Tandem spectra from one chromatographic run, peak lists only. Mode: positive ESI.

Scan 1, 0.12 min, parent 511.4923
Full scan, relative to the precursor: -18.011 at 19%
57.0660	999
70.0648	500
70.9025	500
71.0789	999
83.0218	500
85.0948	999
94.0715	500
97.9600	500
99.1081	500
104.1039	500
111.0349	785
127.1389	785
127.9165	500
129.0474	999
130.1513	500
194.8815	500
199.0588	500
200.9309	500
201.2019	500
217.9749	500
221.0104	500
311.2389	785

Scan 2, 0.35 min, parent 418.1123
60.0412	171
88.9925	171
97.0899	171
105.0610	256
107.9601	171
136.0508	171
150.0459	171
184.0274	426
195.0817	171
196.0210	85
201.1042	85
202.8158	85
204.8281	85
206.2182	85
206.8240	85
211.0634	85
211.2513	85
212.9643	85
288.0101	171
290.0743	171
325.0189	999
393.4778	171

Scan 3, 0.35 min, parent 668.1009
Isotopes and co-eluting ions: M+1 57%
133.0866	101
151.1913	101
156.0457	152
187.2251	101
193.0599	101
229.9725	101
293.0872	101
349.0513	101
375.0091	253
390.9990	376
411.9248	101
441.0865	101
461.4610	101
496.0431	275
498.0765	101
502.0615	152
503.0792	203
511.0413	369
516.0701	659
524.0374	101
622.1009	152
668.1006	999

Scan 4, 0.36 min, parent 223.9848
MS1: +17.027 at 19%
40.9181	999
54.0134	999
59.0490	999
113.1506	999
128.0294	999
137.0262	999
148.8485	856
149.9202	856
150.0218	856
151.8432	856
153.0874	856
154.0870	856
155.9855	999
158.1519	856
163.8217	856
165.8244	856
167.0609	999
167.9557	999
169.8515	856
175.8802	999
194.7854	999
208.0222	999

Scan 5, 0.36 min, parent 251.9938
43.0183	192
59.0511	96
67.0252	96
68.0554	96
87.0427	96
98.9885	96
101.0659	289
128.1717	96
136.0700	192
150.0272	96
160.1008	96
162.0217	96
176.0831	96
178.0373	96
179.0908	96
196.0689	385
196.9772	632
206.0842	96
207.0294	96
223.9891	999
224.0985	289
224.9872	385

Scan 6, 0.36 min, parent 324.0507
43.0156	200
56.0554	200
59.0532	200
71.0889	200
71.9339	200
74.0616	999
78.9896	200
87.0480	200
89.0604	200
89.9672	200
92.9210	200
99.0557	200
101.0631	200
115.0782	200
140.1028	200
183.9188	400
187.0828	200
196.0670	200
206.1205	171
223.9933	400
291.8974	200
316.2920	200

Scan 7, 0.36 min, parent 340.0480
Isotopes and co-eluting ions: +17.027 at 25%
44.0513	881
62.0539	176
72.0448	176
90.0552	999
101.0603	176
110.0920	176
131.9089	176
160.8877	176
163.8496	176
166.0119	176
183.8445	176
184.8214	176
197.1389	176
210.9240	176
215.9997	151
216.1339	151
223.9849	705
230.1623	176
250.9987	881
258.9786	176
267.8948	176
277.7507	176

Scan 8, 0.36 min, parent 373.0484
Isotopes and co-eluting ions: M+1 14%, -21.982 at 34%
80.0536	62
123.0591	999
129.0594	25

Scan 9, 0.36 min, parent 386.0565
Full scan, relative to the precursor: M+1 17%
123.0560	37
136.0651	999

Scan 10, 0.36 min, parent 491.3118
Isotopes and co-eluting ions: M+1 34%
57.0722	132
136.0651	327
149.1008	132
205.1672	175
215.1598	44
231.0778	44
241.0269	44
261.1952	44
267.0605	44
271.1225	88
275.0987	44
286.1443	44
315.0610	38
316.7746	38
323.1269	175
379.1819	999
435.2530	618
446.9559	132
470.3825	44
473.9768	88
474.9656	88
491.3124	175

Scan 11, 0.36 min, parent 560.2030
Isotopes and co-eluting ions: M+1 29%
57.0552	94
77.8918	94
84.9109	94
149.0991	94
187.1501	94
199.8515	94
203.8248	94
205.1733	94
222.9618	94
227.0006	94
242.1672	94
250.9898	94
294.9572	94
310.2130	999
323.1168	189
379.1956	283
380.2362	94
390.9601	94
413.4208	94
435.2412	283
446.9440	94
453.3547	94

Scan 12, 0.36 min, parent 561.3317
135.1356	200
136.0209	200
142.9550	200
147.9566	200
167.9951	200
198.2534	200
203.8869	200
205.1974	200
210.8750	200
223.0541	200
240.2726	200
250.9875	200
310.2253	400
311.1022	400
311.2188	999
320.3263	400
473.9493	400
489.2959	400
504.9975	400
517.2968	400
534.3049	799
551.6839	400

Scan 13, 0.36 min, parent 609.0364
117.0267	60
126.0643	60
136.0668	982
147.1662	60
153.8189	60
182.9519	60
196.9318	60
202.8628	60
203.0670	60
206.0922	60
209.0199	60
215.0114	60
217.8273	60
288.0993	60
331.8885	181
358.9030	999
359.8941	121
446.9559	302
473.9829	798
474.9717	181
554.8739	121
581.8567	181

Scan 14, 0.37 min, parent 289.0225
47.9096	333
85.1117	333
90.1283	333
107.0785	333
118.0275	333
139.1731	333
151.0408	333
155.9083	333
164.1223	333
169.9541	333
171.1323	666
173.9640	333
175.1281	333
190.1978	333
198.7952	333
201.0803	333
202.1558	333
209.0470	999
221.9431	333
245.1694	333
247.0963	666
255.0186	333

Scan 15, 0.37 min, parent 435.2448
98.9857	666
147.8729	333
149.1574	333
154.0944	333
163.0034	333
169.1062	333
185.0546	333
202.8588	666
204.0013	333
206.1770	333
206.9607	333
207.1083	333
211.0546	333
227.9842	666
240.2988	333
252.1310	333
254.1232	333
263.2366	333
280.1354	666
323.1269	666
363.9258	666
379.1846	999

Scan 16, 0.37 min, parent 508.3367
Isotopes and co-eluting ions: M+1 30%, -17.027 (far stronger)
50.9951	123
85.8628	123
127.0730	123
133.0849	123
148.0695	123
149.1042	123
151.9838	123
165.1005	123
165.8544	123
175.1593	123
180.0060	123
180.1116	123
186.9060	123
191.7791	123
197.8579	123
203.8589	123
209.9475	123
240.1114	123
323.1143	245
379.1873	678
435.2471	999
491.3155	871

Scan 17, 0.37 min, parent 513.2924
64.9815	500
67.0965	500
125.1476	500
126.0217	500
136.1405	500
143.9583	500
165.0933	500
169.0167	500
173.1415	500
203.8548	500
213.1792	500
218.1116	500
228.0245	500
229.1698	500
245.2299	500
263.0952	999
268.0490	500
289.0280	500
293.1690	500
394.0757	999
480.8182	999
491.3217	999

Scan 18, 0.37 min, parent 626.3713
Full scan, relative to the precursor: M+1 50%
131.9848	134
136.0684	999
153.0234	134
167.1128	134
167.9623	134
189.1047	134
221.0918	267
222.9408	134
223.0562	134
225.9009	134
234.2160	134
239.2238	134
240.9244	134
255.0898	134
257.0463	134
283.2820	134
284.3143	134
320.0070	267
326.8817	267
371.1328	267
434.1571	267
513.2867	267

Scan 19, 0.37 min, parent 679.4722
89.0630	999
98.9284	500
111.9980	500
136.0684	500
145.0682	999
176.7850	500
211.1404	500
240.2094	500
282.1478	500
288.2664	500
294.2576	500
298.7855	500
334.7905	500
354.2271	500
362.8569	999
383.3117	500
420.0969	500
429.3214	500
446.1273	500
511.2701	999
623.4196	999
679.4713	999

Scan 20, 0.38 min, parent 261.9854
109.9846	500
114.0898	999
160.0787	500
181.9970	500
184.1094	428
185.2112	428
188.0796	428
194.0095	428
196.9508	428
197.1875	428
201.0504	428
201.2158	428
204.1528	428
205.0936	428
206.0689	428
207.0161	428
209.0003	428
211.0369	428
211.2145	428
211.8420	428
212.0507	428
234.0779	500

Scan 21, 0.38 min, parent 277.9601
42.9769	500
47.0327	500
59.9389	500
79.9329	500
84.0467	500
89.0644	999
113.0654	999
122.0572	500
146.0211	500
150.0599	500
152.0410	500
153.0078	500
174.9790	999
176.1540	500
189.1298	428
190.1381	428
190.8130	428
191.8064	428
235.0987	500
236.0802	500
249.1075	999
272.3063	500

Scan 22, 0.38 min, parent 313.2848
41.0405	250
43.0525	250
45.0098	214
57.0711	250
81.0513	250
85.1013	250
91.0569	500
113.0445	250
134.0725	250
136.0635	999
137.0999	250
162.0664	250
167.0365	250
171.0876	250
210.0778	250
225.0947	250
237.0550	250
237.9235	250
251.1100	250
279.0897	250
297.0147	250
301.6979	250

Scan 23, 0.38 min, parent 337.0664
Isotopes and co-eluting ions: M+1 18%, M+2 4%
78.9859	7
81.0703	7
154.0874	14
182.0956	7
255.0942	116
256.0986	29
257.1049	19
273.1023	25
337.0675	999

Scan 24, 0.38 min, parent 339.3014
57.0701	38
61.0472	38
69.0713	115
88.0289	38
89.0644	38
90.0552	38
91.0582	76
95.0902	38
98.0999	38
101.0645	38
102.0673	38
107.0884	76
112.0739	38
114.0929	38
114.9396	38
139.9614	38
142.9500	38
158.1436	38
255.0898	276
257.1026	115
337.0649	999
339.3004	76

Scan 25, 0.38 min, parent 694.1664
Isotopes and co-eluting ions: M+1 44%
75.8795	51
132.0461	25
142.1764	25
147.0929	25
181.7809	25
203.0951	25
212.9187	25
219.0944	25
233.2363	25
233.7560	25
241.2343	25
255.0718	25
277.9756	25
328.3214	25
332.8057	25
339.0675	76
370.3589	25
389.7245	25
394.9187	25
409.0802	51
472.0970	51
694.1629	999

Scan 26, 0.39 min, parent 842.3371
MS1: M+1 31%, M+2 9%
473.9738	999
474.9779	38
589.3249	38
694.1815	77
842.3434	377

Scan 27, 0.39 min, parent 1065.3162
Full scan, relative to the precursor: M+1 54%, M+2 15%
176.1260	128
211.7923	128
262.2229	128
267.9753	128
296.6903	128
302.3207	128
318.2119	128
324.0345	128
350.2285	128
362.9024	128
366.4449	128
367.8884	128
372.9138	128
373.2205	128
376.8784	128
389.6884	128
417.7267	128
433.1416	128
473.9768	384
696.9539	999
842.3066	384
1065.3112	847

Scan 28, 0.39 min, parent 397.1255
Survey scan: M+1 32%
107.9324	250
109.0155	250
122.1126	250
134.1007	250
158.0317	250
184.0083	250
191.0087	250
234.9710	250
259.1894	250
260.9889	250
271.0576	250
272.2852	250
275.0214	500
280.2571	250
288.0959	250
289.0389	999
293.1581	250
296.0526	250
299.8975	250
318.7386	250
328.7870	250
336.4012	250

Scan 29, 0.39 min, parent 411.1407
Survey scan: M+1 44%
69.0736	333
70.0665	333
79.9040	333
96.9548	333
100.0147	333
112.9922	333
123.1059	333
133.0736	333
160.1008	333
206.1871	333
234.7411	333
238.1078	333
261.0272	666
273.0675	333
275.0474	333
289.0615	999
305.0367	333
310.8470	333
322.0566	333
325.3158	333
344.7455	333
411.1379	666

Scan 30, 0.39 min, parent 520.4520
48.0239	500
75.0810	500
135.0049	500
151.0808	500
175.1407	500
177.1196	500
181.2205	500
212.0338	500
268.2860	500
316.9647	500
326.6784	500
331.6990	500
334.1273	500
363.1916	500
372.8893	500
376.9848	500
392.4482	500
400.3610	500
402.6730	500
408.5006	500
473.4477	999
520.4597	999

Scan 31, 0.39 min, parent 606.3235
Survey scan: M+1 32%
70.0865	34
109.1048	67
132.1107	34
133.0817	67
159.1189	67
163.1542	34
165.9684	34
182.1771	34
185.1425	67
191.1860	34
363.3202	101
365.3374	101
381.3277	268
478.1901	67
536.8613	67
559.3088	67
561.2948	999
577.3027	67
579.3203	589
586.3026	67
588.3121	514
606.3268	594

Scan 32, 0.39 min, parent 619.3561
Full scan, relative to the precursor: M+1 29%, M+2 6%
41.0540	149
109.1063	299
115.0737	149
119.1157	149
147.1185	149
149.1351	149
161.1338	299
163.1524	299
181.1448	149
187.1578	149
215.1805	149
223.9786	149
229.1974	149
233.2277	149
243.2181	299
246.8259	149
250.9964	747
257.8220	149
357.7776	299
369.3670	999
561.2915	747
606.3268	299

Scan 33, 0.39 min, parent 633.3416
95.0889	46
109.1063	46
127.1126	68
161.1374	46
187.1616	46
215.1908	46
223.9891	46
229.2017	46
250.9987	876
255.2244	46
265.0204	211
365.3347	192
369.3670	114
383.3419	421
561.3081	339
579.3203	274
588.3155	422
592.3618	91
604.3076	91
606.3199	999
615.3262	68
633.3329	133

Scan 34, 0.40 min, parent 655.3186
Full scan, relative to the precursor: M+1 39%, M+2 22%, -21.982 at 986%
179.9457	62
220.9769	62
235.1245	62
250.9942	124
259.1709	62
264.1060	62
265.0112	62
272.8260	62
272.9839	999
287.2841	62
308.8506	62
309.2805	62
347.8812	62
365.3401	62
369.3859	124
383.3474	186
386.1206	62
561.2881	186
588.3018	124
604.3110	124
606.3372	310
655.3213	470

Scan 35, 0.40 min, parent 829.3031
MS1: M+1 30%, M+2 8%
52.9893	62
63.0866	62
80.8781	62
99.0557	123
278.0951	62
313.3595	62
332.0728	123
340.3808	62
340.7542	62
359.7528	62
486.1394	62
531.9880	62
552.7077	62
613.8873	62
614.3087	62
646.4223	62
646.9406	62
655.3033	123
784.2896	439
802.2836	999
811.2811	619
829.3093	683

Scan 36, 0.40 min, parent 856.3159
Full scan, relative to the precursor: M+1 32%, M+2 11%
53.0609	57
57.9686	57
73.0383	57
116.0406	57
123.0217	57
245.9743	57
255.8895	57
304.1120	57
331.2820	57
331.9627	57
354.6795	57
438.8226	57
462.8961	57
473.9707	284
475.3087	57
499.1749	57
519.7673	57
784.2739	114
802.2916	170
811.3132	354
829.3011	999
838.3101	227

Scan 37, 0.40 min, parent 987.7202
116.8352	500
164.9182	500
215.9109	500
283.7269	500
304.2174	500
379.4309	500
382.4317	500
383.3199	500
387.0241	500
398.0753	500
492.6840	500
500.1268	500
508.1099	500
546.6352	500
574.8841	500
596.5250	500
616.6517	500
629.9457	500
662.8040	500
668.8637	500
829.2769	999
856.2972	999

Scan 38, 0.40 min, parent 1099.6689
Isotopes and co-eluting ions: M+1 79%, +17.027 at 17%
41.9048	124
44.9664	124
105.1398	124
175.1259	124
184.2315	124
198.0378	124
227.0938	124
234.7648	124
283.6914	124
388.9868	124
446.6945	124
463.0957	124
496.7131	124
517.7508	124
591.6198	124
606.3199	124
607.3412	124
615.5738	124
617.7725	124
619.3593	371
633.3329	124
1099.6838	999

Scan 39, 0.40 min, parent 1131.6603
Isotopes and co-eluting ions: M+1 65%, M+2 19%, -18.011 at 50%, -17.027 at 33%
131.9315	33
193.0033	33
251.0031	33
321.1594	33
347.0691	33
362.8488	33
383.3309	67
440.4846	33
447.8834	33
470.4983	33
488.4973	33
522.4879	33
550.7733	33
561.3148	67
606.3234	783
633.3329	450
634.3626	67
1033.7106	100
1051.7040	134
1099.6979	67
1113.6439	67
1131.6646	999

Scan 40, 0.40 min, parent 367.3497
67.0375	333
69.0662	333
77.0313	333
81.0641	666
94.9199	333
95.0774	666
105.0610	333
107.0756	333
109.0918	333
145.0987	666
147.1116	999
161.1241	666
176.1338	999
185.1137	333
200.0037	333
216.1921	333
229.0099	285
229.1822	285
234.9645	285
244.1494	333
254.1866	333
265.7256	333

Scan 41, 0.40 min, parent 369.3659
55.0561	123
57.0732	123
69.0701	123
71.0854	123
81.0728	363
83.0858	123
93.0769	123
95.0875	246
97.1057	123
105.0721	185
107.0928	123
109.1033	347
119.0897	123
121.1041	420
123.1199	246
135.1192	354
147.1219	999
149.1385	246
161.1374	346
175.1556	246
259.2546	246
369.3670	622

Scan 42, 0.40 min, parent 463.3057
67.0574	500
73.0491	500
81.0728	500
93.9589	500
109.1033	500
135.0964	500
147.1304	500
149.0270	500
161.1392	500
171.8605	500
177.1683	500
199.1568	999
207.1892	500
215.1866	500
225.1791	500
239.1781	500
253.2145	500
341.0345	999
342.0396	999
365.3374	999
369.3670	999
383.3337	999

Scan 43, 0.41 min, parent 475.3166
57.0722	21
251.0588	114
307.1168	399
363.1889	999
419.2447	114

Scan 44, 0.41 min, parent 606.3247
109.1019	115
117.1332	57
132.1010	115
159.1225	57
175.0942	57
195.0902	57
196.1260	115
215.1763	57
251.0677	172
307.1241	287
363.1836	817
363.3309	115
365.3267	115
381.3332	172
419.2591	172
475.3179	115
559.2889	115
561.3081	999
579.3135	642
588.3087	651
604.3006	115
606.3268	542

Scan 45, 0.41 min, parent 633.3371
127.1126	60
135.1209	40
161.1427	20
175.1575	20
201.1689	60
215.1846	40
223.9786	40
250.9964	655
253.2033	40
265.0089	60
283.2608	40
365.3401	127
381.3277	60
383.3474	215
400.4904	40
561.3015	314
579.3135	210
588.3257	383
604.3076	40
606.3268	999
615.3367	40
633.3329	101

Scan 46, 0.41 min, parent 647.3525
59.0478	133
61.9532	133
135.1127	133
169.0021	266
175.1556	133
192.8022	133
201.1749	133
201.9171	133
223.9765	133
251.0009	266
253.2055	133
265.0089	999
291.1464	133
365.3374	266
374.1523	133
381.3222	266
383.3447	531
561.3015	531
579.3000	398
588.3052	398
606.3303	664
633.3294	266

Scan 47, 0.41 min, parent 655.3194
272.9746	999
281.2774	45
298.1348	45
323.9308	45
350.0340	45
353.7776	45
386.0681	45
411.0838	90
449.1424	45
449.3122	39
465.4213	39
466.8656	45
476.8849	39
478.3038	39
480.4208	39
483.4628	39
484.7925	39
485.3991	39
628.3137	45
639.9924	45
647.4768	90
655.3177	248

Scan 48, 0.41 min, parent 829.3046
56.9109	88
202.8008	88
244.2867	88
262.8582	88
272.9723	88
275.1500	88
306.7942	88
314.1711	88
369.7614	88
375.1806	88
413.1950	88
490.2383	88
492.4937	76
583.1490	76
585.7209	76
621.6418	88
655.3141	177
667.5631	88
731.3951	88
784.2935	966
802.3155	439
811.2852	999

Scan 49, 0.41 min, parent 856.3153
94.0870	80
112.0843	80
172.8809	80
249.1363	80
269.9829	80
273.9809	80
276.2817	80
473.9585	320
479.5402	80
506.4418	80
510.6093	80
516.0222	80
594.6489	80
671.3266	80
709.3336	80
712.3611	80
784.2660	160
802.2677	160
811.3011	398
829.3052	999
838.3020	320
856.3178	752

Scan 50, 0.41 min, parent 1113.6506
145.0885	85
178.9592	85
213.8364	171
225.2740	85
246.2301	85
250.9942	85
253.9194	171
275.0870	85
304.9925	85
341.3486	85
531.3528	85
534.9126	85
588.2985	85
599.7042	85
606.3199	501
607.3273	85
633.3506	341
718.7143	171
829.3093	256
1033.7061	256
1093.7219	171
1113.6439	999

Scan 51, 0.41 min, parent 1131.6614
190.1768	32
264.9563	32
290.7940	32
316.3245	32
328.9762	32
362.2869	32
383.3474	32
407.0135	32
520.4436	32
562.8041	32
563.8582	32
570.9249	32
588.3291	64
606.3234	688
607.2996	32
633.3329	413
875.8847	64
1020.9584	64
1033.6790	96
1051.6857	128
1113.6814	128
1131.6693	999

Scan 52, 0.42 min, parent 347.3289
57.0660	500
82.0872	500
89.0575	500
212.1591	500
223.1171	500
223.9407	500
224.1279	999
224.9365	999
225.8754	500
226.0677	999
226.2642	999
226.7951	428
226.9200	500
227.8609	428
228.0518	428
233.7941	428
235.1304	428
235.9953	428
238.2741	428
250.9772	500
267.2787	500
286.1196	500

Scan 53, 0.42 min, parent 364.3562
45.0333	474
57.0711	237
69.0690	119
71.0913	356
85.1013	237
89.0604	999
93.1162	119
96.8635	119
99.1214	119
107.0753	119
133.0817	119
135.0947	119
139.0650	119
151.1015	119
153.0895	119
155.0712	119
181.0918	119
249.1962	119
259.0759	119
287.0579	119
306.0340	119
313.0511	119

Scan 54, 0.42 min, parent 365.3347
57.0669	250
81.0703	500
83.0870	500
85.1013	250
89.0644	999
91.0555	250
93.0741	250
95.0889	250
100.1244	250
105.0736	250
133.0963	500
147.1219	500
159.1243	749
189.1742	500
197.2199	500
199.1568	500
201.1729	500
203.1872	500
229.2059	500
255.2334	749
283.2513	500
365.3293	749

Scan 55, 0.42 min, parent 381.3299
71.0522	333
81.0715	666
89.0630	333
95.0930	333
107.0681	333
109.1019	333
119.0866	666
127.1190	333
133.1044	666
139.9049	333
142.9416	333
145.1021	666
147.1219	666
157.1097	333
159.1225	999
166.1133	333
175.1500	666
201.1669	666
208.1127	666
363.3175	666
365.3347	666
381.3332	999

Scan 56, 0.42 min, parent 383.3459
67.0551	317
71.0510	475
79.0546	317
81.0703	317
83.0858	317
93.0728	475
95.0957	317
105.0750	317
109.1048	317
111.1178	317
119.0927	317
121.1026	475
123.1199	317
127.1142	984
135.1209	633
147.1168	475
159.1225	792
161.1338	999
175.1575	475
215.1866	976
261.0249	475
365.3347	633

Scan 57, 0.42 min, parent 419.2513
43.0589	56
57.0690	281
65.9161	56
71.0866	999
80.1052	56
83.0896	56
85.1078	169
95.0916	56
129.0546	56
133.0866	56
137.1344	56
145.1021	56
149.0304	792
175.1500	56
183.7950	56
201.1689	56
207.1103	56
209.1256	56
219.8168	56
223.9870	56
251.0632	112
363.1943	112

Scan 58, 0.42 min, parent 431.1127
141.0759	20
153.0078	39
185.0641	65
256.1008	20
257.1071	134
261.0317	887
337.0649	316
347.1215	35
349.1327	33
431.1112	999

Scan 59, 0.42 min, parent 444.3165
44.9193	32
45.0352	96
49.9736	64
71.0889	64
73.0659	32
85.1039	64
89.0617	480
127.1491	32
129.0482	32
133.0898	202
142.9181	32
151.0998	306
152.0653	32
155.0344	32
164.8622	32
170.1954	32
185.0680	64
257.1094	96
261.0340	415
337.0649	367
347.3310	96
431.1112	999

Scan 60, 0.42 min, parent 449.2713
71.0901	88
71.9280	88
88.8695	88
102.0545	88
116.9218	88
137.0571	88
149.0236	88
151.0583	88
171.1097	88
201.0374	88
213.0397	88
226.9964	88
235.1418	88
239.0760	88
276.1743	88
285.2867	88
292.1184	88
307.1364	88
313.1879	88
369.0727	88
369.3130	999
393.9028	88

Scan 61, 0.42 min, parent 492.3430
118.9486	84
172.0632	84
173.0472	84
175.0961	84
219.1651	84
241.9442	84
244.1110	84
251.0543	84
283.1709	84
291.1512	84
307.1143	337
323.7638	84
337.2146	84
338.0693	84
339.2694	84
341.9513	84
363.1836	999
367.3871	84
369.2941	84
380.1786	84
419.2563	698
475.3179	253

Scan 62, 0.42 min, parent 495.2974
41.0432	39
69.0713	158
97.0656	118
109.1048	118
115.0798	79
117.0571	39
121.1150	39
133.1028	79
143.0912	79
145.1055	118
157.1044	118
159.1172	79
199.1528	79
253.1988	613
283.2584	79
351.1760	999
363.1836	79
397.3074	79
413.3351	118
415.3003	118
419.2534	79
495.2921	378

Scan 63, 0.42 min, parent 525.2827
59.0694	333
115.0722	333
142.9416	999
159.1260	333
171.2145	666
198.8772	333
210.0310	333
225.0737	333
252.0975	333
253.2011	666
265.2812	333
271.3192	333
331.6657	333
332.3648	666
341.4187	333
351.1707	999
358.4399	333
382.7588	333
385.7451	333
407.2092	333
411.8022	333
444.2977	666

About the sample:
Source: Homo sapiens
Mass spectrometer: ABI Sciex 6600 TripleTOF
Strain: MCF-7
Material: breast cancer cells
Genotype: wild type
Sample: chromatography: Reversed phase; ACQUITY UPLC BEH Amide (100 x 2.1mm,1.7um); sample source: MCF-7 cell; treatment: Wild-type
Study: Untargeted metabolomic profile in control and YEATS4 knockdown MCF-7 cells
Accession: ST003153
